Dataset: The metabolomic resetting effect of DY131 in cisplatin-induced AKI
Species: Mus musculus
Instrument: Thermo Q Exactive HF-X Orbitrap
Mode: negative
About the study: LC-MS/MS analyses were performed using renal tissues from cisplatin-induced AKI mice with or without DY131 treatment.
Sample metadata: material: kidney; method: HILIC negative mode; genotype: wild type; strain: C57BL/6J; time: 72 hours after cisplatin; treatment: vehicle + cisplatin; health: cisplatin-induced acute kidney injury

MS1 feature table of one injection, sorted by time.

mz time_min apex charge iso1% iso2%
592.364 2.99 1.4e5 - - -
192.958 3.00 2.3e5 - - -
284.089 3.02 1.5e5 - - -
178.017 3.03 2.6e5 - - -
794.543 3.03 1.8e5 - - -
450.206 3.03 1.8e5 - - -
764.522 3.03 8.0e4 - - -
337.123 3.05 2.3e5 - - -
327.180 3.09 2.4e5 - - -
96.921 3.09 2.3e5 - - -
201.033 3.09 1.8e5 - - -
210.982 3.09 1.7e5 - - -
103.002 3.11 2.6e5 - - -
259.022 3.11 2.4e5 - - -
106.980 3.11 2.3e5 - - -
192.989 3.11 2.2e5 - - -
199.037 3.11 2.1e5 - - -
123.901 3.11 1.9e5 - - -
241.011 3.11 1.6e5 - - -
197.092 3.13 1.9e5 - - -
125.945 3.16 1.6e5 - - -
369.155 3.16 1.3e5 - - -
87.971 3.18 2.6e5 - - -
132.867 3.18 2.3e5 - - -
72.942 3.18 1.3e5 - - -
145.991 3.20 2.0e5 - - -
157.907 3.20 4.8e4 - - -
173.008 3.21 2.7e5 - - -
236.092 3.21 1.9e5 - - -
845.630 3.21 1.6e5 1 56 -
847.641 3.21 1.5e5 1 56 47
359.186 3.21 1.3e5 - - -
321.094 3.21 7.9e4 - - -
178.050 3.21 5.5e4 - - -
237.090 3.23 2.3e5 - - -
149.044 3.23 2.0e5 - - -
168.913 3.23 1.4e5 - - -
238.075 3.23 1.2e5 - - -
145.013 3.23 8.5e4 - - -
206.048 3.23 8.4e4 - - -
230.024 3.23 8.4e4 - - -
142.050 3.23 7.6e4 - - -
819.616 3.23 7.3e4 - - -
137.939 3.24 2.4e5 - - -
266.089 3.24 1.4e5 - - -
367.140 3.24 1.3e5 - - -
204.033 3.24 1.3e5 - - -
248.092 3.24 1.1e5 - - -
160.024 3.24 4.0e4 - - -
191.012 3.26 1.7e5 - - -
253.092 3.26 1.4e5 - - -
234.080 3.26 1.2e5 - - -
137.023 3.26 8.5e4 - - -
107.035 3.26 8.4e4 - - -
192.066 3.26 7.5e4 - - -
616.361 3.26 7.4e4 - - -
140.034 3.26 7.0e4 - - -
277.155 3.26 5.9e4 - - -
158.909 3.26 3.5e4 - - -
155.982 3.27 1.6e5 - - -
159.029 3.27 1.5e5 - - -
735.522 3.27 1.4e5 1 53 -
75.007 3.27 1.1e5 - - -
604.363 3.27 8.8e4 - - -
231.969 3.27 6.4e4 - - -
126.018 3.27 6.1e4 - - -
469.100 3.27 4.5e4 - - -
177.039 3.29 2.6e5 - - -
131.034 3.29 2.0e5 - - -
116.034 3.29 1.1e5 - - -
164.996 3.29 1.0e5 - - -
365.121 3.29 9.6e4 - - -
605.370 3.29 8.5e4 - - -
78.958 3.29 8.4e4 - - -
125.034 3.29 7.0e4 - - -
371.207 3.29 6.6e4 - - -
131.993 3.29 6.3e4 - - -
251.078 3.30 2.2e5 - - -
102.018 3.30 1.6e5 - - -
325.183 3.30 1.5e5 - - -
157.122 3.30 1.3e5 - - -
147.029 3.30 1.2e5 - - -
96.959 3.30 1.2e5 - - -
174.991 3.30 1.1e5 - - -
240.035 3.30 1.0e5 - - -
295.024 3.30 9.0e4 - - -
194.012 3.30 8.1e4 - - -
606.377 3.30 8.0e4 - - -
237.061 3.30 7.7e4 - - -
256.236 3.30 6.9e4 - - -
528.272 3.30 6.9e4 - - -
289.067 3.30 5.3e4 - - -
180.027 3.32 2.6e5 - - -
219.038 3.32 2.4e5 - - -
246.080 3.32 1.9e5 - - -
687.543 3.32 1.8e5 1 30 -
85.028 3.32 1.7e5 - - -
233.078 3.32 1.0e5 - - -
106.040 3.32 7.2e4 - - -
342.094 3.32 5.2e4 - - -
235.012 3.32 4.9e4 - - -
197.056 3.33 1.8e5 - - -
114.018 3.33 1.5e5 - - -
798.575 3.33 1.2e5 1 53 -
179.037 3.33 1.1e5 - - -
122.023 3.33 6.8e4 - - -
144.029 3.35 7.2e4 - - -
685.528 3.35 6.8e4 - - -
146.023 3.35 5.3e4 - - -
73.028 3.36 5.1e4 - - -
161.045 3.38 1.0e5 - - -
967.696 3.39 2.4e5 - - -
239.039 3.39 1.5e5 - - -
843.659 3.39 1.1e5 - - -
278.050 3.39 1.1e5 - - -
143.106 3.39 8.3e4 - - -
183.076 3.39 6.7e4 - - -
353.036 3.41 2.4e5 - - -
969.712 3.41 2.4e5 1 54 -
200.092 3.41 2.3e5 - - -
164.996 3.41 1.3e5 - - -
261.083 3.42 2.3e5 - - -
88.003 3.42 9.9e4 - - -
164.057 3.44 2.6e5 - - -
857.588 3.44 2.4e5 1 68 -
124.006 3.44 2.0e5 - - -
212.039 3.44 1.8e5 - - -
84.008 3.44 1.0e5 - - -
86.024 3.44 1.0e5 - - -
125.034 3.45 7.8e4 - - -
78.958 3.45 4.8e4 - - -
109.051 3.47 2.4e5 - - -
74.023 3.47 2.2e5 - - -
173.008 3.47 1.1e5 - - -
156.065 3.47 8.8e4 - - -
153.018 3.48 2.2e5 - - -
800.590 3.48 2.2e5 - - -
685.528 3.48 1.9e5 - - -
137.034 3.48 1.1e5 - - -
735.522 3.48 1.1e5 - - -
180.027 3.48 9.6e4 - - -
228.124 3.50 9.8e4 - - -
174.991 3.50 6.9e4 - - -
248.096 3.51 1.7e5 - - -
918.614 3.51 1.1e5 - - -
213.016 3.51 7.5e4 - - -
237.061 3.51 3.5e4 - - -
160.039 3.53 1.9e5 - - -
85.028 3.53 1.4e5 - - -
256.013 3.53 8.8e4 - - -
143.107 3.53 7.7e4 - - -
254.015 3.53 7.1e4 - - -
240.035 3.53 3.7e4 - - -
250.144 3.53 3.5e4 - - -
204.029 3.54 2.6e5 - - -
475.264 3.54 4.4e4 - - -
163.060 3.56 2.6e5 - - -
199.037 3.56 1.5e5 - - -
159.029 3.56 8.0e4 - - -
290.070 3.56 4.0e4 - - -
199.169 3.56 3.6e4 - - -
843.540 3.57 2.5e5 - - -
273.007 3.57 1.9e5 - - -
192.032 3.57 1.7e5 - - -
102.026 3.57 1.7e5 - - -
506.325 3.57 1.5e5 - - -
538.351 3.57 1.3e5 - - -
262.092 3.57 1.3e5 - - -
293.175 3.57 6.6e4 - - -
206.154 3.57 5.7e4 - - -
238.996 3.57 3.8e4 - - -
188.092 3.59 1.7e5 - - -
114.018 3.59 1.1e5 - - -
309.170 3.59 9.9e4 - - -
146.023 3.59 4.8e4 - - -
253.092 3.59 3.4e4 - - -
224.165 3.60 2.8e5 - - -
855.502 3.60 1.6e5 - - -
171.102 3.60 8.7e4 - - -
854.496 3.60 7.2e4 - - -
626.346 3.63 2.6e5 - - -
832.512 3.63 1.6e5 - - -
95.024 3.63 1.1e5 - - -
303.233 3.63 5.8e4 - - -
460.282 3.65 2.7e5 - - -
74.023 3.65 1.1e5 - - -
838.558 3.65 1.1e5 - - -
283.264 3.66 1.9e5 1 25 -
621.386 3.66 1.5e5 - - -
558.332 3.66 1.4e5 - - -
85.003 3.66 1.2e5 - - -
161.045 3.66 1.1e5 - - -
151.060 3.66 1.1e5 - - -
229.155 3.66 6.9e4 - - -
624.386 3.66 5.3e4 - - -
244.082 3.68 1.5e5 - - -
173.008 3.68 4.2e4 - - -
514.283 3.69 2.1e5 - - -
461.249 3.69 1.1e5 2 69 -
242.139 3.69 9.6e4 - - -
298.070 3.69 9.2e4 - - -
297.243 3.69 7.7e4 - - -
225.168 3.69 4.3e4 - - -
185.081 3.69 3.7e4 - - -
227.201 3.69 2.9e4 - - -
593.355 3.71 2.5e5 1 45 -
325.089 3.71 1.8e5 - - -
196.001 3.71 5.8e4 - - -
179.037 3.71 5.6e4 - - -
651.398 3.72 2.2e5 - - -
530.300 3.72 2.2e5 - - -
537.330 3.72 1.3e5 - - -
177.990 3.72 1.2e5 - - -
760.512 3.72 1.2e5 1 40 -
596.357 3.72 1.0e5 - - -
137.034 3.72 4.1e4 - - -
204.032 3.72 3.8e4 - - -
146.027 3.74 2.7e5 - - -
758.498 3.74 1.5e5 1 43 -
248.096 3.74 9.2e4 - - -
246.992 3.74 7.1e4 - - -
183.076 3.74 6.3e4 - - -
130.086 3.75 9.8e4 - - -
197.056 3.75 8.5e4 - - -
100.003 3.75 5.9e4 - - -
256.013 3.75 5.2e4 - - -
191.978 3.75 4.3e4 - - -
271.227 3.77 6.4e4 - - -
180.027 3.77 5.8e4 - - -
91.029 3.77 2.7e4 - - -
234.975 3.77 1.7e4 - - -
84.044 3.78 1.6e5 - - -
269.212 3.78 3.3e4 - - -
202.107 3.80 2.4e5 - - -
189.112 3.80 1.1e5 - - -
203.049 3.80 4.6e4 - - -
225.018 3.80 3.0e4 - - -
94.979 3.81 7.2e4 - - -
132.867 3.81 6.4e4 - - -
172.957 3.81 3.8e4 - - -
377.196 3.83 4.1e4 - - -
221.066 3.83 3.0e4 - - -
253.092 3.83 2.2e4 - - -
197.042 3.85 1.1e5 - - -
146.965 3.85 1.1e5 - - -
170.023 3.85 3.6e4 - - -
228.123 3.85 3.4e4 - - -
156.990 3.86 1.3e5 - - -
143.107 3.86 5.8e4 - - -
118.040 3.86 2.6e4 - - -
584.393 3.88 2.4e5 - - -
180.999 3.88 2.2e5 - - -
273.127 3.88 1.5e5 - - -
246.153 3.88 1.2e5 - - -
254.014 3.88 6.7e4 - - -
223.081 3.88 4.8e4 - - -
160.006 3.89 1.0e5 - - -
236.004 3.89 3.1e4 - - -
74.024 3.91 1.2e5 - - -
379.212 3.91 7.4e4 - - -
204.029 3.91 6.3e4 - - -
108.019 3.92 2.6e5 - - -
159.029 3.92 1.3e5 - - -
158.909 3.92 5.2e4 - - -
103.980 3.92 4.5e4 - - -
186.112 3.94 2.4e5 - - -
138.018 3.94 1.9e5 - - -
573.109 3.94 1.3e5 - - -
199.071 3.94 6.8e4 - - -
146.024 3.94 5.5e4 - - -
557.135 3.95 2.7e5 - - -
169.061 3.95 2.5e5 - - -
131.993 3.95 1.5e5 - - -
92.024 3.95 1.5e5 - - -
305.047 3.95 1.4e5 - - -
349.076 3.95 1.3e5 - - -
157.122 3.95 1.1e5 - - -
105.978 3.95 1.0e5 - - -
200.092 3.95 9.8e4 - - -
126.030 3.95 8.4e4 - - -
124.039 3.95 7.4e4 - - -
149.968 3.95 6.8e4 - - -
148.039 3.95 6.4e4 - - -
191.978 3.95 3.9e4 - - -
114.018 3.97 8.6e4 - - -
166.050 3.97 8.4e4 - - -
173.985 3.97 5.1e4 - - -
352.051 3.98 5.9e4 - - -
308.098 4.00 1.7e5 - - -
379.086 4.01 6.2e4 - - -
307.034 4.03 2.0e5 - - -
488.247 4.03 2.0e5 - - -
116.034 4.04 2.8e5 - - -
171.026 4.04 1.2e5 - - -
277.023 4.04 9.3e4 - - -
247.013 4.06 1.7e5 - - -
246.991 4.11 2.3e5 - - -
131.070 4.11 9.4e4 - - -
185.042 4.12 1.1e5 - - -
197.042 4.12 7.9e4 - - -
149.968 4.12 4.1e4 - - -
145.049 4.14 1.4e5 - - -
126.030 4.14 5.5e4 - - -
293.176 4.14 2.3e4 - - -
99.007 4.15 1.8e5 - - -
325.088 4.18 8.8e4 - - -
240.098 4.18 4.9e4 - - -
191.978 4.18 2.7e4 - - -
109.039 4.20 6.5e4 - - -
177.039 4.20 4.2e4 - - -
158.081 4.20 3.6e4 - - -
301.157 4.20 3.0e4 - - -
469.100 4.20 2.9e4 - - -
146.965 4.21 2.2e5 - - -
186.076 4.21 1.4e5 - - -
216.124 4.21 1.4e5 - - -
296.073 4.21 5.3e4 - - -
451.089 4.21 4.1e4 - - -
923.505 4.21 3.6e4 - - -
302.055 4.23 1.2e5 - - -
73.028 4.23 5.8e4 - - -
254.015 4.24 8.5e4 - - -
209.023 4.24 2.8e4 - - -
173.081 4.26 2.5e4 - - -
280.236 4.26 2.2e4 - - -
204.052 4.28 3.8e4 - - -
185.081 4.28 2.4e4 - - -
252.978 4.29 1.4e5 - - -
415.196 4.29 8.0e4 - - -
149.044 4.29 6.2e4 - - -
290.001 4.29 5.0e4 - - -
143.107 4.29 4.5e4 - - -
118.040 4.29 3.8e4 - - -
92.024 4.29 3.5e4 - - -
187.097 4.29 3.5e4 - - -
207.050 4.29 1.6e4 - - -
158.045 4.31 8.7e4 - - -
199.071 4.31 5.9e4 - - -
200.092 4.31 5.5e4 - - -
214.107 4.32 2.6e5 - - -
95.024 4.32 7.8e4 - - -
218.006 4.32 6.2e4 - - -
220.064 4.32 4.7e4 - - -
86.024 4.34 4.5e4 - - -
568.269 4.34 4.0e4 - - -
241.217 4.34 1.6e4 - - -
544.266 4.35 2.4e5 1 33 -
242.078 4.35 1.3e5 - - -
177.979 4.35 5.0e4 - - -
181.050 4.35 2.0e4 - - -
185.056 4.37 5.8e4 - - -
239.077 4.37 2.1e4 - - -
328.039 4.38 2.8e4 - - -
165.055 4.38 2.8e4 - - -
177.033 4.40 2.1e5 - - -
643.287 4.40 1.6e5 1 40 -
306.057 4.40 1.5e5 - - -
152.034 4.40 1.5e5 - - -
167.012 4.40 6.4e4 - - -
520.268 4.40 4.0e4 - - -
230.102 4.41 2.4e5 - - -
319.139 4.41 1.2e5 - - -
293.099 4.41 4.7e4 - - -
308.077 4.41 3.8e4 - - -
163.017 4.41 1.8e4 - - -
96.959 4.43 1.3e5 - - -
191.019 4.43 3.5e4 - - -
137.034 4.43 3.1e4 - - -
168.102 4.43 1.5e4 - - -
110.035 4.45 1.4e5 - - -
109.039 4.45 7.2e4 - - -
218.041 4.45 6.3e4 - - -
307.103 4.45 6.2e4 - - -
288.017 4.45 3.9e4 - - -
297.152 4.45 2.7e4 - - -
148.905 4.45 1.2e4 - - -
116.933 4.46 1.9e5 - - -
202.107 4.46 1.5e5 - - -
129.018 4.46 7.8e4 - - -
193.034 4.46 2.6e4 - - -
225.149 4.46 2.3e4 - - -
336.072 4.46 1.7e4 - - -
595.288 4.48 1.6e5 - - -
522.284 4.48 5.7e4 - - -
160.910 4.48 3.5e4 - - -
236.004 4.48 1.5e4 - - -
209.023 4.48 1.4e4 - - -
144.029 4.49 1.3e5 - - -
126.018 4.49 8.4e4 - - -
206.048 4.49 6.9e4 1 24 -
94.029 4.49 4.5e4 - - -
402.070 4.49 4.5e4 - - -
238.021 4.49 3.2e4 - - -
149.944 4.49 2.1e4 - - -
130.050 4.51 2.8e5 - - -
88.039 4.51 1.6e5 - - -
86.006 4.51 9.4e4 - - -
571.288 4.51 6.1e4 - - -
150.055 4.51 3.2e4 - - -
362.049 4.51 2.9e4 - - -
